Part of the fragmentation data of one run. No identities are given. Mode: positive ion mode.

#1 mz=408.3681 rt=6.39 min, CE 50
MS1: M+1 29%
59.9700[88]
89.0597[100]
91.7281[82]
102.5446[88]
130.5421[82]
132.4974[77]
179.5574[79]
333.4835[95]
359.9724[79]

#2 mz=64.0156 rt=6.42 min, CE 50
44.7674[88]
47.6535[100]

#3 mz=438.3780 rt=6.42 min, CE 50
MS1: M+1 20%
89.0597[100]
89.0934[50]
406.1579[46]
409.0734[54]

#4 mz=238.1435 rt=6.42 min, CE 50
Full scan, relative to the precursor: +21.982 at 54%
50.2108[35]
57.3025[31]
102.0562[32]
120.8842[29]
238.1431[100]

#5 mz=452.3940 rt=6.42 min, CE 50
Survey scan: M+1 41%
61.1946[89]
90.9237[67]
94.4700[100]
122.2327[77]
238.2703[72]

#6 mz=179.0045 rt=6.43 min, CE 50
47.1421[41]
48.8233[31]
94.9175[32]
119.9916[76]
179.0052[100]

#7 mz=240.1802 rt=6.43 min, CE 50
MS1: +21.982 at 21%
64.5470[93]
68.2815[91]
69.2426[97]
83.7907[100]
84.0812[92]
118.6811[87]
219.0483[96]

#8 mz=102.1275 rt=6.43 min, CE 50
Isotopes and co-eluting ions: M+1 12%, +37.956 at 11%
68.8884[13]
102.1276[100]

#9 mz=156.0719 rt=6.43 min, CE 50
51.6502[65]
52.1328[64]
60.0565[100]
65.0592[67]
77.5053[83]
91.9195[55]
118.3442[69]
122.6629[63]

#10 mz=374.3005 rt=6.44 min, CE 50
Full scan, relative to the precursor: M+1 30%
60.2608[100]
64.4766[92]
129.3900[94]

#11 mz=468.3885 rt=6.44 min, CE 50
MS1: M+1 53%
55.3172[86]
76.3959[71]
86.3647[84]
89.0601[100]
93.4036[83]
97.9449[83]
135.8047[81]
152.6153[75]
155.9697[66]
293.5718[72]

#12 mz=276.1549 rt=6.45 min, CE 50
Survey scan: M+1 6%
59.0409[52]
60.0806[92]
66.8860[65]
116.1510[58]
128.0343[100]
182.9939[56]
224.2123[61]
236.2312[57]

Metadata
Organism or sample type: Homo sapiens (uninfected)
MS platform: Thermo Orbitrap Exploris 240
Health: uninfected
Treatment: vehicle (DMSO)
Time: 8 h
Material: red blood cells
Run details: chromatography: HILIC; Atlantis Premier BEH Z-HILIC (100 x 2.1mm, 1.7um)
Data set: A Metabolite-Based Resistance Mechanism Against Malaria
